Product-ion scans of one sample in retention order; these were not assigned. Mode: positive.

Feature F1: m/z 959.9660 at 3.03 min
236.966 (145), 333.731 (129), 343.006 (150), 357.914 (245), 358.128 (124), 462.865 (131), 477.753 (147), 543.990 (150), 581.974 (139), 615.714 (145), 825.983 (137), 941.009 (134), 957.983 (205), 959.952 (999)

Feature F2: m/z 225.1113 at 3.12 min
184.944 (207), 209.148 (298), 225.109 (999)

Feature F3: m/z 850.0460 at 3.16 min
237.949 (50), 246.922 (51), 298.936 (52), 299.926 (47), 339.936 (63), 348.968 (66), 359.949 (54), 543.958 (124), 563.978 (59), 675.992 (117), 676.977 (69), 807.995 (999), 808.995 (222), 850.046 (506)

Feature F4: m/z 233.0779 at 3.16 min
131.001 (165), 169.159 (168), 193.121 (206), 207.035 (259), 233.081 (999)

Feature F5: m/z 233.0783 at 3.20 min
180.994 (83), 189.083 (53), 233.081 (999)

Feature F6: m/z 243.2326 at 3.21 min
154.130 (380), 243.235 (999)

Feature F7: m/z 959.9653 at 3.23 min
284.863 (156), 330.205 (162), 339.943 (150), 380.872 (141), 381.994 (103), 431.162 (115), 433.953 (136), 565.956 (144), 677.964 (80), 678.009 (156), 825.934 (115), 901.990 (233), 957.991 (362), 959.971 (999)

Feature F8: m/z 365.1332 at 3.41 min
101.056 (176), 115.073 (123), 281.110 (86), 288.892 (88), 297.162 (56), 333.008 (97), 349.248 (137), 365.133 (999)

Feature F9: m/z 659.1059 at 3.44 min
237.962 (147), 311.085 (206), 313.129 (130), 333.059 (327), 346.162 (201), 349.039 (999), 349.196 (500), 355.046 (176), 369.020 (294), 397.211 (151), 484.957 (206), 585.039 (248), 593.005 (134), 642.884 (210)

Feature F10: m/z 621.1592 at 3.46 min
185.982 (46), 218.024 (46), 246.110 (40), 248.921 (44), 308.886 (41), 309.178 (39), 311.081 (999), 312.085 (171), 313.174 (41), 321.211 (47), 333.078 (93), 337.115 (50), 455.877 (47), 485.792 (45)

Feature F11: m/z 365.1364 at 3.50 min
168.093 (119), 183.024 (83), 279.159 (78), 283.143 (119), 300.898 (133), 304.227 (64), 307.224 (83), 311.217 (95), 325.057 (138), 363.206 (107), 365.139 (999)

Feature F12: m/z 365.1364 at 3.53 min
146.102 (72), 207.056 (18), 225.147 (84), 295.197 (61), 306.144 (59), 347.324 (86), 349.296 (81), 357.237 (82), 365.135 (999)

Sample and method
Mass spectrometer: maXis
Preparation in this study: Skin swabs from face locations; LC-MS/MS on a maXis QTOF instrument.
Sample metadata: run type: pooled QC
Title: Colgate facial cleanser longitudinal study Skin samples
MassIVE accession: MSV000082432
